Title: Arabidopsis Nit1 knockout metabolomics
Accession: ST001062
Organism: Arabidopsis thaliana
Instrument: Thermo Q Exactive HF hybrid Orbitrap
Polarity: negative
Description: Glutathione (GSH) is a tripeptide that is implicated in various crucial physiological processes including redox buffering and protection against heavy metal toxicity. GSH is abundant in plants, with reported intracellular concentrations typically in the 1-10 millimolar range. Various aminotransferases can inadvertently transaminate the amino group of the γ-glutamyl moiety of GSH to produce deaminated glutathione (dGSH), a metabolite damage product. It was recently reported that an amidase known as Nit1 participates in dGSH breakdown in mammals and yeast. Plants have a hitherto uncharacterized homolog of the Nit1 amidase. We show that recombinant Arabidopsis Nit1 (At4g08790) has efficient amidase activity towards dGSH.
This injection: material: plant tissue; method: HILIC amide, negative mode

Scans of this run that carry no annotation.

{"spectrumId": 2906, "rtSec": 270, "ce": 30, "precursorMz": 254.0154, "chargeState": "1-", "mz": [61.987], "intensity": [9999]}

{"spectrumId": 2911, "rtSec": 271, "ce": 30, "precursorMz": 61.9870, "mz": [61.987], "intensity": [9999]}

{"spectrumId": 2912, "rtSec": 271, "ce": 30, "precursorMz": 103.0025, "mz": [59.013, 103.003], "intensity": [9999, 613]}

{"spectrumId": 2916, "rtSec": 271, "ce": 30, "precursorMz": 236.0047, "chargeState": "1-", "mz": [61.987, 142.998, 173.008], "intensity": [9999, 915, 208]}

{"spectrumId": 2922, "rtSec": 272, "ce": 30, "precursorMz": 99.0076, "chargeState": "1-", "mz": [71.013, 99.008], "intensity": [9999, 1202]}

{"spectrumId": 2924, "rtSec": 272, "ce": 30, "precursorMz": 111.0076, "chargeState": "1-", "mz": [55.018, 83.013, 111.008], "intensity": [2820, 9999, 1896]}

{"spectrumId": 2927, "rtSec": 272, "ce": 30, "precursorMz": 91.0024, "mz": [70.270, 72.861, 76.722, 86.092, 88.486], "intensity": [8568, 9093, 8493, 9999, 9445]}

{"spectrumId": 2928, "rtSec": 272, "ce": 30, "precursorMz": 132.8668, "mz": [71.012, 72.992, 75.008, 115.003, 132.867], "intensity": [73, 486, 450, 176, 9999]}

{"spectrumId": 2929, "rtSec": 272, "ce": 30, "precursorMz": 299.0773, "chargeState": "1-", "mz": [59.013, 71.013, 85.028, 89.023, 93.033, 101.023, 113.023, 119.034, 135.044, 136.015, 137.023, 151.040, 179.034, 209.045, 239.056, 299.078], "intensity": [3708, 1983, 317, 2917, 575, 1795, 1205, 1300, 186, 209, 8739, 734, 4738, 686, 2563, 9999]}

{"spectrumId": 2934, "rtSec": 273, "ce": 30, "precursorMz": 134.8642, "mz": [134.840, 134.864, 134.894, 135.051], "intensity": [86, 9999, 891, 345]}

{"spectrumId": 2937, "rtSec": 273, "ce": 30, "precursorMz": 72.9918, "mz": [51.755, 62.178, 71.318, 72.992], "intensity": [211, 191, 195, 9999]}

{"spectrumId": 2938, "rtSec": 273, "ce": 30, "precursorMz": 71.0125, "mz": [53.002, 68.997, 71.013], "intensity": [1187, 377, 9999]}

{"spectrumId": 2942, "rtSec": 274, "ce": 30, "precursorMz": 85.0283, "mz": [55.018, 57.033, 72.055, 85.028], "intensity": [9999, 4367, 3254, 2632]}

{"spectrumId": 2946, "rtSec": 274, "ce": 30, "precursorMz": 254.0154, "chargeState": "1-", "mz": [61.987], "intensity": [9999]}

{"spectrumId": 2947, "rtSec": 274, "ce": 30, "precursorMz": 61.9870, "mz": [61.987], "intensity": [9999]}

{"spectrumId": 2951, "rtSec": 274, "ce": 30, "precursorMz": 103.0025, "mz": [59.013, 103.003], "intensity": [9999, 516]}

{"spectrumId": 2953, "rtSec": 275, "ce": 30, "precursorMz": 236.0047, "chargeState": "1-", "mz": [61.987, 142.998], "intensity": [9999, 932]}

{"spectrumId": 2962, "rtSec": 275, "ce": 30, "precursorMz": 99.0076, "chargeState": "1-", "mz": [53.002, 71.013, 99.007], "intensity": [366, 9999, 1177]}

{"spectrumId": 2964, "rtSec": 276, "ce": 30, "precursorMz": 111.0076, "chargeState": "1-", "mz": [55.018, 83.013, 111.008], "intensity": [2595, 9999, 1559]}

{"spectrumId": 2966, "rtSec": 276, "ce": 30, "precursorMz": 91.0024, "mz": [53.894, 86.549], "intensity": [9999, 7860]}

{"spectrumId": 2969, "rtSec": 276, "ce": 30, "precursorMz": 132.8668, "mz": [71.012, 72.992, 75.008, 115.002, 132.867], "intensity": [73, 446, 342, 192, 9999]}

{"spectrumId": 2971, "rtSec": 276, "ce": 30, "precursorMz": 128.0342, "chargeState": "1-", "mz": [82.029, 128.034], "intensity": [167, 9999]}

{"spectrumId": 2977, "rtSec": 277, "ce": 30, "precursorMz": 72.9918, "mz": [72.992, 73.028], "intensity": [9999, 222]}

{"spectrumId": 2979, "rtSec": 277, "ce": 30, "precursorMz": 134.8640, "mz": [134.832, 134.864, 134.893], "intensity": [74, 9999, 752]}

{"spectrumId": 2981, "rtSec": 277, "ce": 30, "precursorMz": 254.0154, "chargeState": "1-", "mz": [61.987], "intensity": [9999]}

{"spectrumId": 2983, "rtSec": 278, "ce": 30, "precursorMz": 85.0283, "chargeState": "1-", "mz": [51.934, 55.018, 57.033, 85.028], "intensity": [4030, 9999, 8329, 5541]}

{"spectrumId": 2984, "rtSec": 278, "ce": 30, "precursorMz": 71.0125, "mz": [53.002, 68.997, 71.013], "intensity": [1100, 423, 9999]}

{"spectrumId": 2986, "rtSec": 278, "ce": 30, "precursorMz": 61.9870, "mz": [61.987], "intensity": [9999]}

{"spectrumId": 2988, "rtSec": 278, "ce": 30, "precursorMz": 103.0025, "mz": [59.013, 103.003], "intensity": [9999, 590]}

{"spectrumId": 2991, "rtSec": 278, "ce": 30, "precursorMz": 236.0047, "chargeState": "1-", "mz": [61.987, 142.998], "intensity": [9999, 1095]}

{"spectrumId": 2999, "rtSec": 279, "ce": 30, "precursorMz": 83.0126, "mz": [50.651, 55.018, 61.083, 69.558, 83.013], "intensity": [340, 7846, 366, 469, 9999]}

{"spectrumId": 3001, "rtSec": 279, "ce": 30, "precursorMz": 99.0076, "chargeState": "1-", "mz": [53.002, 71.013, 99.007], "intensity": [389, 9999, 1191]}

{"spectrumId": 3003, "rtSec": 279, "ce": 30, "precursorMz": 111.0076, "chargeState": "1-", "mz": [55.018, 83.013, 111.008], "intensity": [2636, 9999, 1976]}

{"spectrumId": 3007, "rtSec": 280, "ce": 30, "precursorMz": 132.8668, "mz": [71.013, 72.992, 75.007, 115.003, 132.867], "intensity": [146, 273, 191, 192, 9999]}

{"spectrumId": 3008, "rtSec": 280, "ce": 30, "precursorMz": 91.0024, "mz": [55.359], "intensity": [9999]}

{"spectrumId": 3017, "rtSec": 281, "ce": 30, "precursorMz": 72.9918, "mz": [52.312, 64.776, 65.286, 72.992], "intensity": [214, 245, 224, 9999]}

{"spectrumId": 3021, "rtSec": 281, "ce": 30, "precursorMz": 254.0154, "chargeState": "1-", "mz": [61.987], "intensity": [9999]}

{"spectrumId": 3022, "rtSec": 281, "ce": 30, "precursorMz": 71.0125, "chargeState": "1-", "mz": [53.002, 68.997, 71.013], "intensity": [1122, 352, 9999]}

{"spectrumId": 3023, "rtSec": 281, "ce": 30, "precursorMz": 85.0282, "mz": [53.036, 55.018, 57.033, 85.028], "intensity": [815, 9999, 7323, 3957]}

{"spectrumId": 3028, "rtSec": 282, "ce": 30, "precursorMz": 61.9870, "mz": [61.987], "intensity": [9999]}

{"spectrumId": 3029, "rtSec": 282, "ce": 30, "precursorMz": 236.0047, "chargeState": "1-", "mz": [61.987, 142.998], "intensity": [9999, 979]}

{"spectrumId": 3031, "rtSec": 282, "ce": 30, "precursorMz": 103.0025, "mz": [59.013, 103.002], "intensity": [9999, 562]}

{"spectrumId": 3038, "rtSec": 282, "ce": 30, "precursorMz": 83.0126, "mz": [55.018, 71.012, 83.013], "intensity": [8886, 301, 9999]}

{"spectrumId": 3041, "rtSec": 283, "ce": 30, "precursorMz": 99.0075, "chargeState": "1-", "mz": [71.013, 99.008], "intensity": [9999, 1061]}

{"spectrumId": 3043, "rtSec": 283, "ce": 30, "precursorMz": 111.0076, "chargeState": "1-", "mz": [55.018, 83.013, 111.008], "intensity": [2771, 9999, 1941]}

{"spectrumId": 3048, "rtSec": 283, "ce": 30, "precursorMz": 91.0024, "mz": [50.935, 51.005, 51.019, 52.933, 52.983, 55.980, 64.894, 68.082, 70.013, 70.021, 70.979, 71.040, 71.907, 78.918, 79.061, 80.108], "intensity": [9999, 7489, 7074, 6669, 7216, 6908, 7270, 6723, 7397, 6987, 8583, 7890, 6860, 8510, 7328, 9013]}

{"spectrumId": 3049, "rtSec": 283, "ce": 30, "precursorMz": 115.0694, "mz": [54.924, 59.012, 71.012, 87.008, 115.069], "intensity": [68, 410, 169, 429, 9999]}

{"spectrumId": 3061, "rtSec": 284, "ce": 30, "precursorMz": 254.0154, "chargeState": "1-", "mz": [61.987], "intensity": [9999]}

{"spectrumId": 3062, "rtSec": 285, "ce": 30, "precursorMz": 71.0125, "mz": [53.002, 68.997, 71.013], "intensity": [1150, 419, 9999]}

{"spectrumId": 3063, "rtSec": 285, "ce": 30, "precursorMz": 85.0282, "mz": [55.018, 57.033, 85.028], "intensity": [9999, 8339, 4455]}

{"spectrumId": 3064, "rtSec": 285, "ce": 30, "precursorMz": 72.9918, "mz": [51.342, 51.898, 54.408, 72.992], "intensity": [353, 317, 314, 9999]}

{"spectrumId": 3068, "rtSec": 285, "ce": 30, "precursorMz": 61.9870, "mz": [61.987], "intensity": [9999]}

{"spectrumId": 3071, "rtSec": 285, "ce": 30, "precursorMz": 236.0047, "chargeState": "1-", "mz": [61.987, 142.998], "intensity": [9999, 1099]}

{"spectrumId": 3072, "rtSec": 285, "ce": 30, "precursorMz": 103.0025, "mz": [59.013, 103.003], "intensity": [9999, 677]}

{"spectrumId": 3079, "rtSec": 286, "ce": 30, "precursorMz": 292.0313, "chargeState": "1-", "mz": [72.992, 100.003], "intensity": [9999, 7084]}

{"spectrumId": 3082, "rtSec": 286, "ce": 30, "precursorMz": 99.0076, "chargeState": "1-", "mz": [71.013, 99.008], "intensity": [9999, 1036]}

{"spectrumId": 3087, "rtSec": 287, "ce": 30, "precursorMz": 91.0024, "mz": [54.990, 72.992, 75.055], "intensity": [7144, 9999, 7334]}

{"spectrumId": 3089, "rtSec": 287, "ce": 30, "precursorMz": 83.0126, "mz": [52.849, 55.018, 57.768, 71.013, 83.013], "intensity": [481, 8827, 562, 589, 9999]}

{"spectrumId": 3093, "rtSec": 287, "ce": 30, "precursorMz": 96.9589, "mz": [79.956, 96.959], "intensity": [599, 9999]}

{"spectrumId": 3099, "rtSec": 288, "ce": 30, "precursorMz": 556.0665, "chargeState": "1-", "mz": [52.901, 74.990, 79.957, 95.951, 96.959, 103.957, 149.816, 160.171, 198.992, 208.801, 234.099, 241.003, 259.013, 274.991, 320.841, 476.109], "intensity": [288, 290, 216, 1215, 9999, 243, 228, 234, 371, 232, 9560, 6450, 6533, 991, 233, 8744]}
